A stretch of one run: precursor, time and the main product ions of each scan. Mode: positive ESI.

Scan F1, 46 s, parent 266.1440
strong (>30%): 101.0546 123.0776 137.0505 140.1475 152.9676 153.0611 155.0825 158.9243 159.0823 167.0392 197.0788 227.9346 249.1458 251.0529

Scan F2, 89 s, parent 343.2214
strong (>30%): 183.0997
medium (5-30%): 91.9447 105.0331 116.0616 163.0731 164.0824 170.9369 181.0822 182.0918 182.1723 223.0961 233.0815 257.0233 277.0717

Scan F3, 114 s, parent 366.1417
strong (>30%): 52.0458 77.0777 124.9750 135.0419 135.8611 183.0972 183.1289 185.1174 193.0766 195.0627 228.1114 233.0753 237.0446 307.1968

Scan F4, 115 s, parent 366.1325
strong (>30%): 91.0659 104.8676 105.0306 183.0966 203.0861 211.0959 212.1044 239.1493 243.1038 246.0120 268.0575 315.0142 351.2644 366.1366

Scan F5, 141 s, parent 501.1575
strong (>30%): 501.1597
medium (5-30%): 127.0465 130.0496 130.0902 156.9925 168.0636 179.0725 247.0251 255.0955 279.3338 283.1503 299.1464 301.1389 463.9096

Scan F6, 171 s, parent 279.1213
strong (>30%): 95.1059 96.0509 97.0297 104.1056 125.0686 133.0622 149.0276 161.0924 195.9193 201.0259 211.8817 262.0722 277.1037 279.1207

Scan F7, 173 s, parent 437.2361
strong (>30%): 251.1235 437.2345
medium (5-30%): 123.0429 126.0667 147.0450 181.0496 209.0837 210.0851 253.0984 253.1413 318.0603 366.7711 381.1880 391.1886

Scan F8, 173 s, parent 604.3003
strong (>30%): 109.1043 133.0575 149.0604 197.0785 233.1327 233.1635 268.0837 323.1433 324.1496 338.1246 341.2101 365.1433 490.6971 537.2106

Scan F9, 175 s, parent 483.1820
strong (>30%): 481.2578 483.1822
medium (5-30%): 137.0609 151.0328 153.0646 184.0730 225.0793 253.0910 265.0800 265.0858 267.1503 283.1559 298.1096 299.1485

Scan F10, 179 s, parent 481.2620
strong (>30%): 481.2614
medium (5-30%): 122.0348 123.0441 137.0590 138.0622 163.0737 181.0493 222.0645 265.0866 267.1569 281.1364 285.1084
weak (<5%): 210.0647 266.0942

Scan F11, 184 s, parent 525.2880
strong (>30%): 525.2899
medium (5-30%): 121.0640 151.0401 153.0537 177.1011 181.0498 182.0571 213.0874 267.1557 279.1158 281.1351 283.1537 293.1311 297.1344

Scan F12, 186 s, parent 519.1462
strong (>30%): 123.0458 189.0873 219.1012 267.1599 519.1428
medium (5-30%): 181.0510 201.0894 205.0416 263.1384 265.0999 277.1024 279.1156 281.1389 305.1325

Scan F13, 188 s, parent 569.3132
strong (>30%): 569.3157
medium (5-30%): 105.0347 137.0612 181.0483 189.0557 191.0687 253.1195 265.1366 281.1343 307.1486 323.1500 324.1501 325.1313 353.1893

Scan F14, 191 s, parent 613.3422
strong (>30%): 613.3411
medium (5-30%): 167.0731 181.0495 249.1121 267.1615 268.1597 297.1668 311.1793 339.2075 351.1765 353.1926 367.2049 368.1731 369.2291

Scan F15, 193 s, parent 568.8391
strong (>30%): 230.1134 267.1591 323.1467 325.1942
medium (5-30%): 167.0696 181.0462 225.0772 251.1000 267.2152 268.1604 325.1553 387.1380 567.2727 567.3103

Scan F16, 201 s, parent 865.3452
strong (>30%): 285.1324 603.2039
medium (5-30%): 167.0699 181.0561 185.0453 195.0600 283.1490 289.0934 409.2114 415.0853 440.1351 441.1563 604.2059 605.2120

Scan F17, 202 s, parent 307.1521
strong (>30%): 307.1489
medium (5-30%): 93.0731 100.0774 115.0485 123.0508 135.1297 157.0696 173.0937 202.1691 206.0724 223.0644 245.2112 289.1390 305.1348

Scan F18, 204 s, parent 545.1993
strong (>30%): 181.0511 265.1368 307.1501 545.1925
medium (5-30%): 137.0613 163.0456 202.1155 204.0736 204.0992 221.1514 283.1571 291.1239 305.1234 543.1865

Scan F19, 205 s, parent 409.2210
strong (>30%): 407.2023 409.2162
medium (5-30%): 121.0995 123.0796 173.0571 174.1417 179.1071 181.0496 189.1268 207.1013 207.1357 223.0893 392.2097 407.2470

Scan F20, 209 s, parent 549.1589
strong (>30%): 155.0817 267.1617 307.1480 549.1564
medium (5-30%): 105.0450 129.0650 134.8943 159.0572 180.0665 192.0422 195.0980 265.1436 277.1049 547.1714

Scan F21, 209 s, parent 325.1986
strong (>30%): 325.1938
medium (5-30%): 61.9350 105.0369 107.0929 110.9754 119.0845 130.0699 145.1034 148.0937 185.1274 222.1171 226.0892 232.2447 316.1487

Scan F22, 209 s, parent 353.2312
strong (>30%): 351.1756 351.2141 353.2269
medium (5-30%): 62.0634 107.0517 111.0110 163.0822 176.9953 209.1210 219.1412 234.1182 237.1058 295.1411 333.1762

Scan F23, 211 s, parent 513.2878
strong (>30%): 171.1494 181.0493 245.1145
medium (5-30%): 123.0439 182.0540 183.0559 217.1353 246.1194 267.1253 267.1537 314.1908 342.1794 455.2649 511.3180

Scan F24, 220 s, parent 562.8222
strong (>30%): 171.1467 199.1085 227.1021 229.1160 245.1264 292.1687 342.1800 343.1877 344.1852 351.1791 375.2445 405.2144 455.2648 472.2966

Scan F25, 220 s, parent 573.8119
strong (>30%): 426.2083 474.7415 475.2458
medium (5-30%): 171.1525 184.0735 199.1425 273.1430 305.1354 307.2060 323.1546 335.1772 363.1436 475.7487 476.2695

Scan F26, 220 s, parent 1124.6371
strong (>30%): 358.2152 456.2697 583.3163 584.3219 781.4615 926.4981 927.5084
medium (5-30%): 245.1275 342.1816 427.2679 455.2650 472.3117 487.2858 1124.6422

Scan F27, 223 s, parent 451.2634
strong (>30%): 451.2661
medium (5-30%): 120.9469 123.0818 211.1111 229.0977 245.0805 249.1494 267.1576 351.2184 405.2215 433.2568 435.2732 436.2649 449.2433

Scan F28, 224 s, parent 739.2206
strong (>30%): 739.2155
medium (5-30%): 107.0466 131.0842 171.1163 177.0921 181.0503 219.1585 252.1354 258.0763 262.1652 309.1271 383.1449 384.1112 397.1262

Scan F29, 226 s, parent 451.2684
strong (>30%): 451.2674
medium (5-30%): 177.0884 191.1090 247.0924 249.1480 251.0873 267.1537 317.9043 365.2266 393.2223 433.2527 435.2710 449.2177 449.2477

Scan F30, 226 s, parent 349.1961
strong (>30%): 349.1987
medium (5-30%): 136.8991 141.0551 142.9531 145.0984 147.0732 148.0840 173.0612 179.0937 249.1376 279.1609 325.8379 331.1839 347.1855

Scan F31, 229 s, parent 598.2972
strong (>30%): 184.0725
medium (5-30%): 98.9864 107.0509 124.9993 137.0570 167.0730 181.0474 185.0762 191.0716 191.1421 341.1389 539.3151 595.3441 596.3493

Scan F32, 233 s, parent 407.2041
strong (>30%): 233.1111 251.1254 405.1798 405.2175 407.2029
medium (5-30%): 67.9143 97.0824 105.0692 151.0411 163.0717 234.1936 239.0916 265.1338 389.1841

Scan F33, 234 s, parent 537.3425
strong (>30%): 535.2890 535.3236 537.3350
medium (5-30%): 143.0480 151.0721 237.0941 245.0677 283.0878 308.0959 319.1565 340.1180 503.2005 519.3265 520.3610

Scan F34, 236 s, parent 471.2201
strong (>30%): 149.0895 293.1689 469.2082 469.2639 471.2193
medium (5-30%): 103.0531 136.0536 183.0644 191.0100 225.0706 237.1242 241.0195 278.1883 418.1983

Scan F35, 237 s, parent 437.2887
strong (>30%): 435.2375 435.2638 437.2861
medium (5-30%): 113.0630 125.0596 152.9700 161.0602 162.1287 175.0760 177.0639 234.1413 275.0962 419.2512 419.2710

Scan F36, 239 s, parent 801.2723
strong (>30%): 93.0712 107.0501 117.0691 119.0843 131.0843 135.0765 143.0808 157.1044 165.0941 167.0818 385.1189 449.2560 799.4703 801.2786

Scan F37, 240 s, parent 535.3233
strong (>30%): 533.2874 535.3240
medium (5-30%): 122.0734 123.0491 177.0558 189.0815 267.1571 277.0866 297.1149 307.1864 351.2184 443.1443 477.2738 517.2820

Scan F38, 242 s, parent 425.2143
strong (>30%): 108.0431 133.0996 209.0736 351.2088 423.2011 423.2404 425.2160
medium (5-30%): 103.9128 165.0228 185.1237 203.1061 227.0847 422.2578 423.3214

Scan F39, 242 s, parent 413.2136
strong (>30%): 413.2141
medium (5-30%): 119.0431 123.0426 124.1207 141.0929 148.0521 153.0535 167.0700 191.0952 203.0702 209.1032 293.1286 399.2018 411.2304

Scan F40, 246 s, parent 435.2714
strong (>30%): 435.2702
medium (5-30%): 119.0865 140.0462 147.0486 149.0634 215.0831 231.1015 251.1204 335.1839 377.2328 417.2544 418.2646 419.2686 433.2547

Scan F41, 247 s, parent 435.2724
strong (>30%): 435.2678
medium (5-30%): 157.0946 251.1266 319.1447 335.1860 377.2311 378.2339 417.2585 433.2475
weak (<5%): 46.9251 194.0783 205.1345 336.1903 357.1795

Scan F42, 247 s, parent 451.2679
strong (>30%): 335.1823 449.2506 451.2668
medium (5-30%): 123.0421 145.1022 189.1433 251.1257 293.1301 305.1708 309.1662 336.1829 377.1988 393.2244 433.2539

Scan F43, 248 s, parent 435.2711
strong (>30%): 435.2706
medium (5-30%): 121.0345 135.0837 209.1008 319.1467 335.1892 375.2090 417.2150 417.2668 433.2189 433.2529
weak (<5%): 93.0713 184.0911 432.9905

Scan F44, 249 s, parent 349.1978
strong (>30%): 349.1978
medium (5-30%): 115.0520 131.0852 151.0114 153.0193 158.1132 164.1148 166.1743 173.1253 201.1302 251.1190 291.1782 331.1504 347.1835

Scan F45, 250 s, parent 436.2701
strong (>30%): 261.1087 319.1528 417.2668 436.2755
medium (5-30%): 227.1311 231.1246 235.0880 307.1330 355.2039 418.2727 433.2599 434.2241 434.2386 434.2545

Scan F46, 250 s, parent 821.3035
strong (>30%): 167.0692 181.0519 191.0694 209.0819 237.0792 265.1508 355.1174 385.1326 416.1443 417.1551 440.2197 641.2223 642.2320 790.4398

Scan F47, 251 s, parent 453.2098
strong (>30%): 209.0764 451.2656 453.2084
medium (5-30%): 134.0342 166.0540 191.0955 211.0994 235.0981 236.0969 265.1121 335.1831 433.2552 450.2583 451.3305

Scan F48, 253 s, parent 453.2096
strong (>30%): 451.2624 453.2066
medium (5-30%): 121.1066 152.0565 209.0783 251.1267 256.1184 286.1444 317.2242 335.1808 433.2571 434.2704 435.2280 450.2522

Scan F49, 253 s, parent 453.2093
strong (>30%): 451.2688 453.2092
medium (5-30%): 125.0417 133.1097 165.0879 187.1140 195.0988 202.1622 209.0804 210.0821 268.1291 309.1685 343.2204 393.2647

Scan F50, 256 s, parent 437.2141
strong (>30%): 435.2386 435.2712 437.2136
medium (5-30%): 107.0887 165.0838 185.0673 194.0783 205.1203 249.1535 262.1301 319.1492 335.1716 377.1863 377.2411

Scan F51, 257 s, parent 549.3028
strong (>30%): 151.0749 184.0704 265.1408 335.1773 377.2321 547.2833 547.3268 547.3403 549.3027
medium (5-30%): 123.0774 181.0492 261.1065 435.2467 531.2572

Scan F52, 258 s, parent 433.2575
strong (>30%): 154.0713 155.0799 161.9187 181.0474 189.9070 195.0907 217.0806 249.1629 301.0940 323.1195 333.1605 408.2273 414.2200 417.2276

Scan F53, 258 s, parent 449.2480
strong (>30%): 267.1540 333.1660 419.2247 449.2468
medium (5-30%): 114.9931 153.1053 165.0892 209.1093 224.1111 293.1346 375.1879 390.2661 447.2313 447.2784

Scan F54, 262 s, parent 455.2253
strong (>30%): 455.2227
medium (5-30%): 91.0555 110.0286 110.1099 125.0944 171.1029 186.0767 211.0966 245.1416 267.1223 268.1286 311.1643 330.1453 452.2708

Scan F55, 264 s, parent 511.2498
strong (>30%): 511.2525
medium (5-30%): 168.0650 191.1033 198.0874 211.0977 245.1391 267.1196 295.1781 305.1683 323.1396 324.1577 435.2740 509.2581 509.3116

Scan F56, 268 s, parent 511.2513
strong (>30%): 511.2517
medium (5-30%): 95.0886 123.0465 133.1149 159.1170 180.0877 262.1075 265.0879 267.1194 411.2439 435.2622 508.2959 509.2448 509.3138

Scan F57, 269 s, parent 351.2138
strong (>30%): 351.2119
medium (5-30%): 106.0786 107.0865 120.0192 124.9773 149.1010 158.0630 177.0691 179.0956 181.0721 195.0905 247.0798 289.1794 349.1957

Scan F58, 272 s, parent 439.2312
strong (>30%): 165.1326 171.1060 175.0823 203.0720 207.0927 231.0641 252.1187 281.1378 413.2765 418.2615 419.2803 436.2798 437.2392 437.2799

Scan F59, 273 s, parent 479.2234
strong (>30%): 187.1167 477.2319 477.2753 479.2304
medium (5-30%): 118.8393 123.1236 146.0724 147.1133 167.1085 171.0956 218.9967 252.1186 269.0808 375.2113

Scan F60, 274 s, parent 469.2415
strong (>30%): 469.2415
medium (5-30%): 115.0762 122.1042 123.0823 151.1130 153.1273 163.1252 195.1044 197.1120 199.0749 311.1196 395.2112 467.2429 467.2787

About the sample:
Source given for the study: Homo sapiens
MS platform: maXis
Study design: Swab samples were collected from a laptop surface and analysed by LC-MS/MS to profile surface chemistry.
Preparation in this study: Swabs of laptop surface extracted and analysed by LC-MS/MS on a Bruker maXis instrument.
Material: laptop surface swab
Setting: laptop surface
Title: laptop v3
Tags: Laptop
Repository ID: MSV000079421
